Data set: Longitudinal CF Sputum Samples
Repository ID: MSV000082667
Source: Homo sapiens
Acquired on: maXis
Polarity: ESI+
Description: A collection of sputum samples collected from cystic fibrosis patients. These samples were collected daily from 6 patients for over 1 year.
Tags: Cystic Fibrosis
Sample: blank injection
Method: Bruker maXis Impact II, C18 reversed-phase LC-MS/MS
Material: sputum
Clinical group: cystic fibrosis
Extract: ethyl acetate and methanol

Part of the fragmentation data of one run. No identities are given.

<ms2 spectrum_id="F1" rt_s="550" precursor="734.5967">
<x>184.0737 185.0760 307.3023 339.2904 340.2907 341.3017 392.2949 589.5405 590.5546 591.5443</x>
<height>999 107 66 194 220 72 67 53 49 135</height>
</ms2>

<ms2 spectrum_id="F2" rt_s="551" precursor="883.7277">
<x>184.0732 185.0788 283.0179 605.5648 606.5523 627.5283 628.5356 879.7240 881.7123 883.7233</x>
<height>999 94 75 28 41 123 39 35 56 95</height>
</ms2>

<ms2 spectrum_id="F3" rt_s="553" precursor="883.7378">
<x>184.0742 185.0781 186.0806 283.0233 341.3015 605.5468 606.5525 627.5225 880.7119 881.7079</x>
<height>999 114 38 118 38 42 53 56 86 45</height>
</ms2>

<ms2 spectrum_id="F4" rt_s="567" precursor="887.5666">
<x>149.1803 184.0742 185.0790 270.2585 283.0240 339.2834 341.3117 627.5321 628.5305 884.7341</x>
<height>86 999 156 77 121 96 108 233 165 172</height>
</ms2>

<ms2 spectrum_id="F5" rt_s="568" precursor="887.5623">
<x>184.0740 186.0782 283.0222 305.9901 341.3008 627.5380 628.5336 629.5616 796.5897 884.7549</x>
<height>999 73 79 92 129 322 281 235 74 132</height>
</ms2>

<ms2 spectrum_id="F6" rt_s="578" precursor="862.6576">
<x>184.0744 185.0769 186.0809 387.2815 389.3029 601.5351 603.5305 604.5448 746.6277 858.7159</x>
<height>999 112 93 147 198 185 118 117 104 103</height>
</ms2>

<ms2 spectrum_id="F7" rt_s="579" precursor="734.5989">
<x>184.0734 185.0801 339.2891 340.2941 392.2935 590.5609 591.5693 592.5492 592.5748 593.5764</x>
<height>999 118 411 212 80 103 170 55 64 54</height>
</ms2>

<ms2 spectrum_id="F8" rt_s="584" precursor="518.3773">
<x>132.0927 153.1165 213.1436 305.1297 306.1358 361.1897 362.1971 367.2455 417.2547 473.3195</x>
<height>70 77 86 108 106 999 151 70 449 122</height>
</ms2>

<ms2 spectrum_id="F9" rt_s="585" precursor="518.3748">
<x>91.0567 251.1199 253.1395 305.1317 306.1327 361.1956 362.1987 417.2542 418.2583 473.3155</x>
<height>63 53 55 165 59 999 281 178 120 135</height>
</ms2>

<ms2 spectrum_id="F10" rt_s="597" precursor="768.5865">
<x>125.0018 146.9837 164.0077 184.0744 563.5441 564.5459 629.5507 709.5128 710.5175 768.5841</x>
<height>26 56 31 999 48 28 60 198 82 140</height>
</ms2>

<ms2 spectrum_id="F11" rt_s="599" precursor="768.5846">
<x>146.9827 164.0078 184.0740 185.0761 563.5386 564.5377 629.5453 709.5126 710.5181 768.5828</x>
<height>44 27 999 25 55 29 60 152 77 138</height>
</ms2>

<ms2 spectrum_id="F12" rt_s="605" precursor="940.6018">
<x>243.1574 416.1779 472.2581 528.3022 677.3630 695.3539 751.4363 768.6045 937.5794 940.5934</x>
<height>63 74 70 59 54 75 106 63 112 999</height>
</ms2>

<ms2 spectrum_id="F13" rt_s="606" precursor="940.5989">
<x>415.1760 472.2447 528.3159 529.3311 565.2124 638.2999 639.3027 925.5110 938.5734 940.6008</x>
<height>41 47 34 70 34 48 112 46 51 999</height>
</ms2>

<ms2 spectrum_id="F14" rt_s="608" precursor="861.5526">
<x>184.0756 227.0789 415.1758 471.2367 472.2320 527.2981 528.2983 619.2849 796.6121 858.7197</x>
<height>999 90 92 197 85 323 98 92 159 103</height>
</ms2>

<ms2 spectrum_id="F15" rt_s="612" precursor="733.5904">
<x>184.0738 265.2543 339.2894 340.2924 341.2968 392.2935 589.5483 590.5568 591.5671 592.5809</x>
<height>422 94 999 346 96 211 133 137 243 162</height>
</ms2>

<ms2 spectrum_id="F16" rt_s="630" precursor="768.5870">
<x>146.9826 184.0740 563.5396 564.5449 585.5214 629.5526 709.5131 710.5203 711.5237 768.5907</x>
<height>69 999 78 34 37 41 190 61 32 132</height>
</ms2>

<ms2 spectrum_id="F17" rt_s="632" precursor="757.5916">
<x>184.0733 337.2678 339.2854 340.2899 361.2748 362.2784 363.2853 392.2922 613.5532 614.5554</x>
<height>999 146 233 84 93 100 207 75 166 118</height>
</ms2>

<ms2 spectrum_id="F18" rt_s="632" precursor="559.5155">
<x>124.0927 124.1224 137.0953 151.0359 165.2039 187.1478 308.2186 319.1473 443.3262 559.5134</x>
<height>74 70 48 51 50 56 50 61 56 999</height>
</ms2>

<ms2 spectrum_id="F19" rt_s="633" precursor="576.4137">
<x>181.0782 251.0493 307.1119 363.1708 364.1693 381.1797 419.2361 420.2280 476.2935 574.5083</x>
<height>97 92 306 999 177 103 333 179 87 167</height>
</ms2>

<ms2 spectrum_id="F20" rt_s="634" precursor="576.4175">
<x>307.1112 308.1127 363.1718 364.1741 382.1687 419.2257 475.2932 476.3034 520.3488 573.4817</x>
<height>178 86 999 138 91 162 147 88 76 109</height>
</ms2>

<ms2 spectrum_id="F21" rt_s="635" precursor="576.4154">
<x>251.0463 307.1101 308.1137 363.1704 364.1761 365.1821 419.2325 420.2381 475.2963 574.4916</x>
<height>79 287 49 999 285 52 342 124 110 73</height>
</ms2>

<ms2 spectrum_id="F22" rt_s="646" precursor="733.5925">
<x>107.0953 121.1006 137.1337 184.0728 308.2921 339.2880 340.2931 392.2887 589.5441 591.5625</x>
<height>72 130 77 531 99 999 533 173 129 248</height>
</ms2>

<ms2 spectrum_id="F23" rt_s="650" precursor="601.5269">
<x>143.1385 149.0977 179.0673 179.1022 180.0758 193.0868 201.1362 473.4110 598.8962 601.5281</x>
<height>79 66 79 94 78 82 72 102 81 999</height>
</ms2>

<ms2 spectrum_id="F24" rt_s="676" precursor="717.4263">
<x>184.0748 254.1403 339.2900 441.2153 497.2774 498.2794 575.5380 577.5235 715.5609 717.4286</x>
<height>999 45 90 70 651 204 38 67 47 81</height>
</ms2>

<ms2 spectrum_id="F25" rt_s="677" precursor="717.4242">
<x>151.1108 184.0736 185.0805 243.1357 364.1761 441.2137 497.2757 498.2826 499.2917 717.4251</x>
<height>58 999 64 57 44 68 939 329 51 327</height>
</ms2>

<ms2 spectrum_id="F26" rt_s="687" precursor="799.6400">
<x>120.9699 164.0110 184.0733 185.0798 639.5760 736.5248 757.5254 796.5178 797.5251 799.6395</x>
<height>49 116 999 149 50 74 103 163 151 106</height>
</ms2>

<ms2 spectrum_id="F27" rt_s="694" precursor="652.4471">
<x>137.0611 165.1127 439.2072 495.2670 496.2700 551.3254 552.3387 607.3846 608.4031 633.3028</x>
<height>77 83 329 999 355 844 243 626 229 82</height>
</ms2>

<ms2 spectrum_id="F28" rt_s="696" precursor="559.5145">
<x>139.0378 195.0983 207.1017 207.2132 221.1150 223.0937 288.2203 371.2010 557.5067 559.5167</x>
<height>78 128 93 86 111 84 101 102 92 999</height>
</ms2>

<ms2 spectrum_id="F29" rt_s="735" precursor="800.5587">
<x>164.0085 184.0745 185.0780 757.5286 758.5223 796.5225 797.5288 798.5346 798.6404 800.5549</x>
<height>52 999 129 136 67 133 162 205 71 125</height>
</ms2>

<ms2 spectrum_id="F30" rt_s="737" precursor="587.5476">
<x>125.0509 182.1420 275.1003 311.1404 327.1385 385.1746 393.2091 487.3748 571.4036 587.5468</x>
<height>95 92 102 91 96 101 106 92 90 999</height>
</ms2>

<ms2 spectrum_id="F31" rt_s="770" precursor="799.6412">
<x>164.0098 184.0742 185.0735 185.9897 655.5670 656.5934 757.5212 796.5221 796.6317 797.5261</x>
<height>121 999 140 144 178 154 332 550 200 444</height>
</ms2>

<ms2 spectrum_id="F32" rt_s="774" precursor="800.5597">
<x>164.0096 184.0760 185.0770 362.2775 757.5128 796.5315 797.5322 798.5414 798.6322 800.5522</x>
<height>105 999 128 91 144 208 229 375 105 311</height>
</ms2>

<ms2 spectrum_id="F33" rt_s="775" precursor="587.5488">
<x>95.0868 105.0742 123.0431 233.2245 253.1107 263.1959 297.1396 497.3051 585.3027 587.5473</x>
<height>81 92 89 80 67 67 65 77 67 999</height>
</ms2>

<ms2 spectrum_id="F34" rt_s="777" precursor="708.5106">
<x>341.1904 495.2708 496.2616 551.3271 552.3298 607.3931 607.4655 608.3960 663.4545 664.4600</x>
<height>105 408 105 621 187 999 106 231 557 572</height>
</ms2>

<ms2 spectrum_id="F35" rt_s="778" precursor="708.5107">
<x>495.2650 496.2686 551.3303 552.3294 553.3372 607.3881 608.3950 663.4518 664.4547 665.4651</x>
<height>562 228 935 314 104 999 384 621 331 106</height>
</ms2>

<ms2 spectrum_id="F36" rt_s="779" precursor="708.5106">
<x>495.2650 496.2736 551.3276 552.3317 607.3910 608.3956 609.3940 663.4516 664.4568 665.4624</x>
<height>699 157 858 344 999 392 101 725 274 91</height>
</ms2>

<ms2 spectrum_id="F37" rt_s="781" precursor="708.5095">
<x>439.2005 495.2644 496.2674 551.3266 552.3300 607.3889 608.3934 609.3972 663.4507 664.4539</x>
<height>83 550 176 912 302 999 416 86 747 294</height>
</ms2>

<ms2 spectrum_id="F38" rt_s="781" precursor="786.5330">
<x>122.0985 123.0932 124.0882 125.0842 184.0739 185.0773 207.9973 605.5527 607.3864 663.4457</x>
<height>153 144 637 169 999 69 42 39 43 40</height>
</ms2>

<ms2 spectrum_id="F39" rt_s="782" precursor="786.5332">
<x>122.0971 123.0934 124.0880 125.0859 184.0742 185.0769 339.2880 495.2593 607.3958 664.4645</x>
<height>174 64 721 138 999 43 31 37 63 31</height>
</ms2>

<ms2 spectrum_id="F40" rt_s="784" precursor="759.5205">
<x>95.0706 97.0764 98.0745 101.0726 184.0746 551.3307 552.3240 607.3887 608.3997 663.4509</x>
<height>52 178 111 999 334 77 46 108 64 64</height>
</ms2>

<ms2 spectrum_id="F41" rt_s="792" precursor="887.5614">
<x>184.0743 283.0194 341.3050 342.3064 625.5120 627.5314 628.5344 629.5427 885.5399 887.5642</x>
<height>402 899 335 93 129 999 369 288 95 206</height>
</ms2>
